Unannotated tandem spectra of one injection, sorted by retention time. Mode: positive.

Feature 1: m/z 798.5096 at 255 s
(149.023 14)
(167.034 5)
(261.149 4)
(279.158 8)
(391.284 100)
(408.311 4)
(780.545 2)

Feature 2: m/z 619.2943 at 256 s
(117.011 2)
(305.092 1)
(339.252 1)
(361.152 1)
(417.221 1)
(507.169 1)
(533.223 2)
(563.227 3)
(589.285 12)
(619.287 100)

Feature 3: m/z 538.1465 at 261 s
(207.032 43)
(223.063 100)
(225.042 3)
(281.051 89)
(297.082 11)
(299.061 20)
(397.370 12)
(415.037 4)
(480.256 4)
(503.104 11)
(503.439 3)
(520.371 6)
(521.119 56)
(538.145 56)

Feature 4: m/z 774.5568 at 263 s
(184.073 18)
(756.547 84)
(774.557 100)

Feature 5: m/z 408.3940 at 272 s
(71.088 3)
(113.133 4)
(149.023 100)
(167.034 16)
(261.147 4)
(279.161 11)
(391.284 69)
(408.391 6)

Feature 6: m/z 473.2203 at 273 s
(117.011 3)
(147.020 17)
(147.117 4)
(159.020 3)
(165.031 8)
(210.992 5)
(229.002 7)
(305.034 9)
(361.096 19)
(387.148 2)
(417.158 100)
(473.220 43)

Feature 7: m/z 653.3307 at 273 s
(259.011 2)
(262.982 1)
(353.181 3)
(413.263 5)
(417.143 2)
(447.167 13)
(447.193 1)
(593.368 1)
(612.421 13)
(615.143 4)
(636.494 4)
(653.338 100)

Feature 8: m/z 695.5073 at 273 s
(74.099 1)
(512.447 13)
(579.543 1)
(580.535 41)
(635.366 1)
(636.439 18)
(695.505 100)

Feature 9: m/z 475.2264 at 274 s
(147.020 6)
(147.116 2)
(148.023 3)
(229.002 2)
(307.040 2)
(335.179 3)
(361.096 3)
(362.097 3)
(363.103 7)
(417.159 10)
(418.161 28)
(419.165 100)
(475.227 72)

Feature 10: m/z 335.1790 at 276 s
(129.066 4)
(149.024 14)
(213.161 7)
(215.136 3)
(223.047 11)
(243.173 24)
(253.193 4)
(256.972 12)
(271.206 24)
(279.106 4)
(281.129 3)
(281.144 5)
(283.143 9)
(335.179 100)

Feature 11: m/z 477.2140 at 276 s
(159.080 2)
(213.162 3)
(215.142 9)
(223.052 12)
(243.175 3)
(271.205 18)
(279.115 25)
(305.031 15)
(335.177 52)
(361.096 34)
(417.158 100)
(477.215 7)

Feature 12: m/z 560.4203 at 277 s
(88.114 19)
(170.135 1)
(341.262 1)
(464.973 2)
(500.112 1)
(525.350 1)
(525.405 1)
(560.421 100)

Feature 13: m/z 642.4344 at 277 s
(119.086 14)
(239.237 6)
(357.261 2)
(385.296 17)
(457.129 2)
(487.342 14)
(505.353 29)
(512.190 4)
(513.202 6)
(568.254 3)
(569.258 8)
(625.321 59)
(625.406 100)
(642.434 60)

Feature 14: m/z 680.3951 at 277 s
(59.063 87)
(60.065 9)
(335.175 4)
(453.122 4)
(509.184 20)
(565.246 16)
(621.307 100)
(622.307 4)
(678.192 11)

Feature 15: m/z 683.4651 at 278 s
(454.126 2)
(455.128 2)
(509.185 2)
(510.186 9)
(511.191 14)
(566.252 6)
(567.251 16)
(621.310 4)
(622.311 18)
(623.316 100)
(683.464 12)

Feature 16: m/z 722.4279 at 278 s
(101.108 2)
(102.128 32)
(509.183 5)
(565.246 4)
(621.309 71)
(722.423 100)

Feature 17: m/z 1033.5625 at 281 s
(413.265 36)
(643.291 71)
(1033.567 100)

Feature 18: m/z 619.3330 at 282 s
(171.108 39)
(345.062 19)
(431.131 21)
(509.181 45)
(619.326 100)

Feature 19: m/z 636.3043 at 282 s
(133.083 4)
(509.174 12)
(509.212 12)
(565.262 13)
(619.280 48)
(621.284 9)
(621.305 100)
(636.308 43)

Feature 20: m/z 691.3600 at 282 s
(69.046 1)
(71.062 15)
(184.074 4)
(301.135 1)
(413.262 4)
(640.782 1)
(691.359 100)

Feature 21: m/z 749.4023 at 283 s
(87.058 12)
(128.115 1)
(128.955 2)
(129.049 2)
(129.102 49)
(129.141 1)
(184.073 7)
(621.309 5)
(622.334 1)
(643.264 5)
(643.300 26)
(708.248 1)
(719.294 2)
(749.409 100)

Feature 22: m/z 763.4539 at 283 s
(142.134 5)
(143.118 18)
(143.154 100)
(184.072 7)
(481.356 3)
(616.170 6)
(621.324 5)
(622.310 2)
(643.287 11)
(643.320 5)
(703.301 53)
(721.310 5)
(722.243 8)
(763.451 86)

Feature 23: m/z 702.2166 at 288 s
(184.073 31)
(223.063 7)
(266.999 7)
(281.049 12)
(297.085 7)
(341.019 13)
(355.070 33)
(371.103 32)
(429.083 24)
(445.116 26)
(643.288 24)
(644.294 45)
(667.179 9)
(702.212 100)

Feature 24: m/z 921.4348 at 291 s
(301.141 39)
(643.289 100)
(921.439 100)

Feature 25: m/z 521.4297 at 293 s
(59.064 12)
(88.114 3)
(102.126 3)
(147.020 6)
(165.028 3)
(210.998 2)
(305.039 2)
(361.093 5)
(417.157 63)
(461.201 2)
(485.427 3)
(504.299 2)
(504.318 3)
(521.431 100)

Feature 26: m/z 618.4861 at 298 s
(104.111 3)
(132.138 2)
(184.068 1)
(309.247 1)
(499.133 2)
(500.145 1)
(558.185 2)
(559.169 11)
(560.460 2)
(601.480 1)
(618.488 100)

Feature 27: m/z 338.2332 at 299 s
(59.062 100)
(60.068 23)
(60.082 16)
(83.085 5)
(100.070 7)
(135.116 4)
(139.113 5)
(149.026 6)
(156.134 4)
(163.150 5)
(205.092 7)
(303.300 6)
(303.318 7)
(321.308 10)

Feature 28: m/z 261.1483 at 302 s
(54.991 6)
(98.975 100)
(99.977 50)
(140.001 5)
(141.002 45)
(141.036 42)
(158.998 10)
(159.031 22)
(160.038 5)
(201.028 56)
(201.057 6)
(201.075 17)
(226.184 24)
(244.157 19)

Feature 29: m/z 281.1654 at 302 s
(121.029 4)
(122.030 4)
(123.034 4)
(149.022 58)
(150.026 76)
(151.028 100)
(205.086 5)
(206.087 7)
(207.091 17)
(281.164 24)

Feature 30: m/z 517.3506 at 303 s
(59.069 2)
(403.320 4)
(431.315 1)
(485.355 1)
(499.430 3)
(517.348 100)

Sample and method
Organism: Homo sapiens
Study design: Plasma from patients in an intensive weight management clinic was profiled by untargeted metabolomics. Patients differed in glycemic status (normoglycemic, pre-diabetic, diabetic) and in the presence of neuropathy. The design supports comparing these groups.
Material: plasma
Neuropathy: no neuropathy
Clinical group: Diabetic
Method: reversed-phase LC-MS QTOF positive mode
Title: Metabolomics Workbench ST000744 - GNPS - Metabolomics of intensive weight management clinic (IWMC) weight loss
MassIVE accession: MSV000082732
